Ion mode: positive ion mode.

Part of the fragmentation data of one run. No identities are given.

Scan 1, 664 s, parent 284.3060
71.088(1636) 74.063(1383) 83.089(1653) 88.081(10000) 89.085(988) 93.077(881) 102.096(6323) 116.114(1644) 149.138(755) 284.306(9619)

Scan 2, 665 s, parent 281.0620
74.065(5000) 81.074(1512) 83.092(1577) 88.080(10000) 91.059(1089) 95.090(1128) 97.106(1192) 102.095(4937) 116.113(2500) 249.000(1698)

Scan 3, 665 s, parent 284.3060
70.067(1375) 74.065(1665) 88.081(10000) 102.095(4893) 106.092(1458) 116.102(1809) 116.112(2394) 181.002(1070) 255.940(1182) 284.305(9751)

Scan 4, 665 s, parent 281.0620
74.065(4614) 84.044(2125) 88.080(10000) 93.074(2778) 102.095(5815) 107.089(1349) 116.112(1934) 128.067(1458) 248.999(3804) 250.970(1771)

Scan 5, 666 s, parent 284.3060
69.074(1298) 74.063(1065) 83.050(1182) 88.081(10000) 100.081(994) 102.095(4146) 106.089(1030) 116.112(2032) 245.776(1110) 284.306(6733)

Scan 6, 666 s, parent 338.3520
81.075(3162) 93.075(3301) 95.090(3894) 97.106(3311) 207.043(3169) 248.997(10000) 250.986(3867) 265.030(7881) 266.028(5059) 281.061(6899)

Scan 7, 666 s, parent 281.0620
72.049(1694) 88.079(10000) 93.073(1215) 102.097(6831) 116.115(2854) 134.106(1418) 203.011(2761) 205.020(1381) 249.000(3518) 250.985(2173)

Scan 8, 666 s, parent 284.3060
74.060(3057) 79.059(1138) 88.079(7378) 102.094(10000) 106.091(4221) 116.115(1394) 156.968(2422) 195.973(1597) 270.288(2000) 284.304(6074)

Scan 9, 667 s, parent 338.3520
69.074(3606) 79.059(3518) 81.074(3425) 83.090(3857) 93.075(3291) 95.091(2954) 107.087(2744) 248.997(10000) 265.031(6987) 281.062(5532)

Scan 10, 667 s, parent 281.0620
79.059(2126) 88.079(5952) 93.076(1877) 97.108(1968) 102.096(10000) 116.113(1675) 194.986(1471) 244.270(1628) 248.987(2104) 265.029(3093)

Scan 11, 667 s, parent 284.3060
70.072(1840) 71.087(1788) 83.089(1362) 86.061(2272) 88.080(10000) 102.098(3936) 114.966(1448) 156.969(1295) 270.286(1891) 284.304(4822)

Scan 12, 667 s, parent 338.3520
81.075(4104) 83.089(5938) 93.076(5630) 95.088(7153) 97.070(3618) 97.107(4895) 107.090(5024) 248.997(10000) 265.030(8574) 281.056(7451)

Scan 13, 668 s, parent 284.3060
70.069(2388) 74.067(1816) 88.081(10000) 95.090(1865) 100.082(1393) 102.094(3975) 106.088(6245) 116.116(2810) 180.014(1493) 284.302(4155)

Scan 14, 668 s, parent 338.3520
79.059(4336) 81.074(7422) 83.090(10000) 93.074(4351) 95.090(5938) 97.070(5757) 97.106(6074) 107.090(5527) 265.030(5679) 281.061(7876)

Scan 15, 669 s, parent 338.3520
69.077(5264) 79.059(7002) 83.090(10000) 93.074(7632) 95.090(9165) 97.106(8076) 100.076(5054) 107.092(7749) 109.106(7085) 249.001(5415)

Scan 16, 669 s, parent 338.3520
81.075(3855) 83.091(8579) 91.060(5420) 93.073(10000) 95.091(7563) 97.068(5869) 109.105(3582) 135.124(3838) 248.999(3806) 265.030(3706)

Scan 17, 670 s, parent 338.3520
69.073(7188) 79.060(4824) 81.074(6045) 83.091(7251) 91.059(4924) 93.074(10000) 97.071(6182) 107.089(6133) 109.105(5786) 135.122(4607)

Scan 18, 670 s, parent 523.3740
79.057(886) 211.105(1714) 267.132(931) 272.166(547) 285.139(650) 296.370(1152) 313.280(1920) 313.313(620) 501.355(620) 523.380(10000)

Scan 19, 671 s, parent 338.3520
69.074(3792) 79.061(4336) 81.075(7041) 83.089(10000) 91.058(3472) 93.075(6128) 95.089(4768) 97.072(4592) 97.105(5151) 135.121(5679)

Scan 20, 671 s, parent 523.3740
95.095(998) 109.108(710) 159.018(370) 207.053(556) 281.046(566) 284.062(463) 285.280(432) 306.983(412) 314.288(1008) 523.379(10000)

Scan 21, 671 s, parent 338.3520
69.074(5225) 79.059(4023) 81.075(6421) 83.089(10000) 91.061(3254) 93.074(7861) 95.090(4487) 97.069(3613) 97.105(4109) 107.092(6440)

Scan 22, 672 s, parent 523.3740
81.074(469) 103.063(709) 109.105(499) 209.041(569) 211.093(519) 261.090(579) 298.364(1274) 313.277(858) 385.163(589) 523.373(10000)

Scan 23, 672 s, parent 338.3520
69.073(7593) 79.059(6450) 81.074(7773) 83.091(10000) 93.074(9575) 95.091(7998) 97.107(3953) 100.083(3896) 107.092(5645) 109.106(8052)

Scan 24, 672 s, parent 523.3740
79.056(780) 85.032(838) 95.087(751) 126.098(751) 172.038(679) 199.183(1199) 282.258(765) 396.833(635) 402.122(693) 523.370(10000)

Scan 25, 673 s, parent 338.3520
69.073(4622) 81.073(6787) 83.090(6895) 91.060(6626) 93.073(10000) 95.090(8467) 97.106(9531) 100.080(5396) 111.083(3501) 135.119(5869)

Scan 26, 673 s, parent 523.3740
125.107(2984) 147.070(1902) 211.104(3095) 283.058(2051) 298.353(2201) 313.282(3206) 441.326(1753) 444.344(3282) 508.349(2424) 523.370(10000)

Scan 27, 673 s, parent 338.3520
81.073(4656) 83.089(10000) 91.061(7051) 93.076(6934) 95.089(4119) 97.070(3486) 97.105(5669) 100.079(4312) 121.108(4387) 135.125(3372)

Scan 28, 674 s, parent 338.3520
79.058(6719) 81.075(7319) 83.090(7788) 93.074(6719) 95.089(10000) 97.106(9419) 107.091(5669) 109.105(4666) 111.087(7812) 175.155(5469)

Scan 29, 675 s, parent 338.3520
81.076(5229) 83.091(6064) 91.058(7964) 93.074(7222) 95.090(8242) 97.070(6206) 97.106(5879) 100.080(6689) 107.090(10000) 109.107(5508)

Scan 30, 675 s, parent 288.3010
70.069(9507) 88.080(10000) 102.098(1030) 106.090(8105) 112.024(1183) 118.083(1533) 205.019(2279) 208.801(1183) 270.289(2191) 288.297(6484)
